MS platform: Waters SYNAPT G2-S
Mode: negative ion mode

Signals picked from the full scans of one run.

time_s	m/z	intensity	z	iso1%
663	844.538	7.4e2	-	-
663	381.337	6.7e2	-	-
663	899.502	6.7e2	-	-
663	751.484	6.6e2	-	-
663	924.561	6.0e2	-	-
663	901.575	5.3e2	-	-
663	896.491	5.3e2	-	-
664	621.436	1.7e3	-	-
664	789.517	1.6e3	-	-
664	794.503	1.1e3	-	-
664	833.552	1.1e3	-	-
664	848.445	1.0e3	-	-
664	911.562	9.4e2	-	-
664	848.523	8.4e2	-	-
664	819.567	7.2e2	-	-
664	903.555	6.9e2	-	-
664	355.322	5.9e2	-	-
664	785.530	5.9e2	-	-
665	733.504	1.5e3	-	-
665	782.528	1.1e3	-	-
665	793.538	1.0e3	-	-
665	693.428	7.5e2	-	-
665	896.544	7.1e2	-	-
665	876.513	6.8e2	-	-
665	900.533	5.2e2	-	-
665	912.480	4.5e2	-	-
666	578.239	2.1e3	-	-
666	890.636	1.9e3	-	-
666	823.530	1.8e3	-	-
666	910.551	9.5e2	-	-
666	747.482	8.1e2	-	-
666	851.553	5.2e2	-	-
666	925.563	4.4e2	-	-
667	845.531	1.1e3	-	-
667	779.485	1.1e3	-	-
667	892.646	8.5e2	-	-
667	876.576	6.6e2	-	-
667	812.437	4.8e2	-	-
667	767.483	4.7e2	-	-
668	872.550	1.4e3	-	-
668	814.533	1.3e3	-	-
668	723.492	9.7e2	-	-
668	773.494	9.1e2	1	67
668	833.592	8.6e2	-	-
668	718.508	6.3e2	-	-
668	819.435	3.6e2	-	-
669	337.311	2.2e3	-	-
669	898.549	8.6e2	-	-
669	730.535	6.8e2	-	-
669	870.434	5.8e2	-	-
669	846.664	4.1e2	-	-
669	798.596	3.7e2	-	-
670	849.546	1.8e3	-	-
670	876.482	1.6e3	-	-
670	909.557	9.6e2	-	-
670	468.317	8.8e2	-	-
670	692.513	8.0e2	-	-
670	744.488	5.9e2	-	-
670	866.562	5.8e2	-	-
670	751.516	4.7e2	-	-
670	826.479	4.6e2	-	-
672	715.574	2.1e3	-	-
672	824.548	1.9e3	1	41
672	608.356	1.9e3	-	-
672	869.526	1.8e3	-	-
672	816.516	1.6e3	-	-
672	909.547	1.3e3	-	-
672	847.526	1.1e3	-	-
672	845.516	1.1e3	-	-
672	779.495	1.1e3	-	-
672	792.511	9.5e2	-	-
672	595.372	8.5e2	-	-
672	894.575	8.2e2	-	-
672	889.457	7.2e2	-	-
672	880.492	6.5e2	-	-
672	590.445	5.8e2	-	-
672	777.602	5.5e2	-	-
672	847.568	5.2e2	-	-
673	775.594	2.8e3	-	-
673	899.564	1.5e3	1	66
673	640.291	1.5e3	-	-
673	596.356	1.3e3	-	-
673	891.640	1.1e3	-	-
673	798.532	1.0e3	1	63
673	267.115	9.6e2	-	-
673	834.628	9.0e2	-	-
673	898.499	7.2e2	-	-
673	868.564	7.2e2	-	-
673	915.582	7.2e2	-	-
673	843.506	6.9e2	-	-
673	877.506	6.9e2	-	-
673	820.560	6.4e2	-	-
673	759.551	6.2e2	-	-
673	475.365	5.0e2	-	-
674	506.324	2.3e3	-	-
674	800.544	1.3e3	-	-
674	779.567	1.0e3	-	-
674	691.491	9.0e2	-	-
674	902.528	6.8e2	1	69
674	876.567	6.8e2	-	-
674	912.572	4.9e2	-	-
674	897.549	4.1e2	-	-
675	773.529	2.8e3	-	-
675	830.528	2.6e3	1	40
675	536.335	1.9e3	-	-
675	789.549	1.8e3	-	-
675	756.516	1.6e3	1	61
675	889.447	1.2e3	-	-
675	843.523	1.1e3	-	-
675	843.468	1.1e3	-	-
675	679.453	1.1e3	-	-
675	868.569	1.0e3	-	-
675	755.484	9.3e2	-	-
675	749.495	9.2e2	1	73
675	757.535	8.3e2	-	-
675	781.515	8.2e2	-	-
675	637.329	8.1e2	-	-
675	857.594	8.1e2	-	-
675	778.533	8.0e2	-	-
675	787.486	7.7e2	-	-
675	757.499	7.4e2	-	-
675	698.511	6.5e2	-	-
675	814.516	5.6e2	-	-
675	784.518	5.3e2	-	-
675	491.319	5.2e2	-	-
675	844.461	5.0e2	-	-
675	677.433	4.7e2	-	-
675	713.477	4.6e2	-	-
675	937.593	4.3e2	-	-
676	793.502	2.8e3	-	-
676	793.554	2.7e3	-	-
676	738.507	2.7e3	1	46
676	718.535	2.6e3	-	-
676	735.515	2.6e3	-	-
676	818.529	2.3e3	-	-
676	733.500	2.2e3	-	-
676	761.474	2.2e3	-	-
676	759.516	2.1e3	-	-
676	719.485	1.9e3	-	-
676	762.540	1.9e3	1	60
676	677.473	1.8e3	1	43
676	474.361	1.7e3	-	-
676	775.508	1.5e3	-	-
676	699.496	1.5e3	1	65
676	451.319	1.4e3	-	-
676	846.532	1.3e3	-	-
676	743.482	1.3e3	-	-
676	898.564	1.2e3	-	-
676	731.484	1.1e3	1	62
676	888.451	1.0e3	-	-
676	665.438	1.0e3	1	43
676	780.487	9.9e2	-	-
676	754.530	9.6e2	-	-
676	824.451	9.5e2	1	43
676	705.469	9.4e2	-	-
676	849.454	9.2e2	-	-
676	701.511	9.1e2	-	-
676	909.535	8.8e2	-	-
676	850.564	8.6e2	1	58
676	823.437	7.9e2	-	-
676	828.504	7.8e2	-	-
676	926.573	7.7e2	-	-
676	867.558	7.7e2	-	-
676	634.370	7.7e2	-	-
676	744.407	7.4e2	-	-
676	756.486	7.4e2	-	-
676	785.528	7.0e2	-	-
676	820.578	6.8e2	-	-
676	691.451	6.8e2	-	-
676	686.518	5.9e2	-	-
676	830.486	5.8e2	-	-
676	690.473	5.7e2	-	-
676	891.570	5.7e2	-	-
676	956.620	5.6e2	-	-
676	498.262	5.3e2	-	-
676	703.542	5.1e2	-	-
677	848.541	2.2e3	-	-
677	850.467	1.6e3	1	45
677	725.513	1.5e3	1	46
677	795.514	1.5e3	-	-
677	729.507	1.3e3	1	49
677	703.490	1.1e3	1	53
677	468.322	1.0e3	-	-
677	852.448	9.7e2	-	-
677	848.461	9.4e2	-	-
677	865.571	8.6e2	-	-
677	794.547	8.5e2	-	-
677	874.574	7.5e2	-	-
677	817.524	6.8e2	-	-
677	307.194	6.8e2	-	-
677	564.330	6.7e2	-	-
677	809.549	5.6e2	-	-
677	910.549	5.6e2	-	-
677	953.593	5.1e2	-	-
678	788.622	2.2e3	1	54
678	598.370	9.5e2	-	-
678	783.512	6.9e2	-	-
678	808.546	5.7e2	-	-
678	880.475	5.5e2	-	-
678	875.554	4.7e2	-	-
678	870.434	4.6e2	-	-
679	800.656	6.7e2	-	-
679	873.539	6.1e2	-	-
679	893.479	4.5e2	-	-
680	800.664	5.8e2	-	-
680	777.472	5.8e2	-	-
680	910.576	5.8e2	-	-
680	957.622	3.0e2	-	-
681	868.469	1.8e3	1	44
681	794.530	1.0e3	-	-
681	688.382	6.2e2	-	-
681	876.509	4.7e2	-	-
681	904.575	4.4e2	-	-
681	422.228	3.8e2	-	-
683	695.465	1.6e3	1	30
683	864.572	1.1e3	-	-
683	876.475	1.0e3	-	-
683	673.479	9.5e2	-	-
683	744.485	7.5e2	-	-
683	688.491	6.2e2	-	-
683	795.499	5.4e2	-	-
683	764.555	5.3e2	-	-
683	874.584	5.2e2	-	-
683	846.665	5.1e2	-	-
683	896.532	5.0e2	-	-
683	835.630	4.8e2	-	-
684	864.563	1.9e3	-	-
684	824.541	1.6e3	-	-
684	989.962	1.5e3	-	-
684	737.474	1.3e3	-	-
684	725.529	1.2e3	-	-
684	814.528	1.1e3	-	-
684	758.534	1.0e3	-	-
684	723.493	1.0e3	-	-
684	752.552	9.7e2	-	-
684	720.527	9.7e2	-	-
684	729.527	9.5e2	-	-
684	783.533	8.9e2	-	-
684	954.602	7.2e2	1	58
684	748.484	7.2e2	-	-
684	779.497	7.1e2	-	-
684	463.287	6.9e2	-	-
684	906.603	6.8e2	-	-
684	423.287	6.7e2	-	-
684	721.462	6.3e2	-	-
684	956.618	5.6e2	-	-
684	927.576	5.5e2	-	-
684	847.511	5.1e2	-	-
684	732.551	4.7e2	-	-
684	779.535	4.7e2	-	-
684	718.498	4.2e2	-	-
684	800.611	4.2e2	-	-
684	888.619	3.9e2	-	-
684	691.537	3.5e2	-	-
684	663.458	3.4e2	-	-
685	564.238	2.7e3	1	40
685	536.370	1.3e3	1	49
685	952.589	7.9e2	-	-
685	658.542	7.2e2	-	-
685	860.556	5.1e2	-	-
685	780.478	4.9e2	-	-
685	895.552	3.4e2	-	-
686	796.517	7.5e2	-	-
686	363.326	6.5e2	-	-
686	812.503	5.3e2	-	-
687	815.565	3.8e2	-	-
688	832.598	8.6e2	-	-
688	880.567	3.5e2	-	-
688	117.929	3.2e2	-	-
689	822.562	3.8e2	-	-
690	898.552	1.1e3	-	-
690	830.496	7.9e2	-	-
690	846.509	7.0e2	-	-
690	815.428	6.0e2	-	-
690	936.591	6.0e2	1	58
690	876.485	5.4e2	-	-
690	747.574	4.6e2	-	-
690	825.537	3.9e2	-	-
690	854.509	3.7e2	-	-
690	911.573	3.7e2	-	-
690	837.417	3.0e2	-	-
691	501.280	2.7e3	1	32
691	817.556	2.7e3	1	74
691	662.476	2.6e3	1	45
691	478.293	2.3e3	1	22
691	780.552	2.3e3	1	54
691	728.521	2.2e3	-	-
691	467.300	2.0e3	-	-
691	526.291	1.9e3	-	-
691	837.547	1.7e3	-	-
691	734.502	1.4e3	-	-
691	528.308	1.4e3	1	33
691	701.506	1.2e3	1	56
691	780.514	1.2e3	-	-
691	584.525	1.1e3	-	-
691	726.537	1.1e3	-	-
691	795.570	1.1e3	-	-
691	816.555	9.5e2	-	-
691	796.526	9.2e2	-	-
691	794.495	8.3e2	-	-
691	498.261	7.6e2	-	-
691	798.536	7.1e2	-	-
691	718.503	6.6e2	-	-
691	893.566	6.4e2	-	-
691	494.324	6.2e2	-	-
691	868.474	6.1e2	-	-
691	700.527	6.1e2	-	-
691	724.496	5.2e2	-	-
691	872.547	5.1e2	-	-
691	730.507	5.0e2	-	-
691	758.604	4.9e2	-	-
691	894.549	4.7e2	-	-
691	908.557	4.4e2	-	-
691	815.542	4.3e2	-	-
691	831.487	4.0e2	-	-
691	452.278	3.8e2	-	-
691	856.535	3.8e2	-	-
691	291.199	3.8e2	-	-
691	632.355	3.6e2	-	-
691	826.483	3.4e2	-	-
691	829.553	2.9e2	-	-
692	578.343	1.1e3	-	-
692	476.277	1.1e3	-	-
692	765.505	9.7e2	-	-
692	842.470	9.1e2	-	-
692	814.557	7.7e2	-	-
692	691.483	7.5e2	-	-
692	841.501	7.0e2	-	-
692	808.543	6.8e2	-	-
692	710.666	6.7e2	-	-
692	778.527	6.2e2	-	-
692	726.508	6.0e2	-	-
692	846.435	5.4e2	-	-
692	686.515	5.3e2	-	-
692	664.586	5.2e2	-	-
692	869.568	4.9e2	-	-
692	251.131	4.6e2	-	-
692	857.609	4.4e2	-	-
692	889.448	4.3e2	-	-
692	818.487	4.3e2	-	-
692	508.376	3.8e2	-	-
692	674.482	3.8e2	-	-
692	843.560	3.7e2	-	-
692	866.578	3.0e2	-	-
694	605.292	1.2e3	-	-
694	603.315	5.2e2	-	-
694	816.521	5.0e2	-	-
694	820.542	3.8e2	-	-
695	965.425	1.4e3	1	56
695	566.254	1.4e3	-	-
695	699.498	7.6e2	-	-
695	493.294	6.4e2	-	-
695	691.494	4.6e2	-	-
696	869.514	8.1e2	-	-
696	852.456	4.3e2	-	-
697	467.318	1.5e3	-	-
697	827.564	7.9e2	-	-
697	805.505	4.9e2	-	-
698	777.534	5.0e2	-	-
698	890.641	3.4e2	-	-
698	663.452	2.9e2	-	-
699	813.550	1.3e3	-	-
699	761.536	9.0e2	-	-
699	792.519	3.9e2	-	-
699	809.530	3.8e2	-	-
699	866.558	3.6e2	-	-
700	775.508	3.9e2	-	-
700	864.452	3.6e2	-	-
700	844.505	3.4e2	-	-
700	730.540	3.1e2	-	-
701	794.543	4.5e2	-	-
701	744.522	4.3e2	-	-
701	850.565	3.0e2	-	-
702	267.232	7.9e2	-	-
703	793.529	4.1e2	-	-
703	815.560	3.4e2	-	-
705	494.324	1.1e3	-	-
705	824.545	5.6e2	-	-
705	691.500	5.0e2	-	-
705	748.502	4.6e2	-	-
705	701.508	3.8e2	-	-
705	679.452	3.7e2	-	-
705	772.582	3.1e2	-	-
706	834.511	4.7e2	-	-
706	787.508	3.8e2	-	-
706	822.512	2.9e2	-	-
708	535.399	2.1e3	1	36
709	833.558	4.5e2	-	-
710	819.564	4.3e2	-	-
711	718.522	4.1e2	-	-
711	863.430	2.8e2	-	-
712	457.286	1.7e3	1	25
713	835.518	4.0e2	-	-
714	467.309	8.6e2	-	-
714	313.237	8.5e2	-	-
716	761.520	4.6e2	-	-
716	861.561	3.6e2	-	-
717	357.279	1.2e3	-	-
717	283.264	1.1e3	1	25
717	762.538	1.1e3	1	64
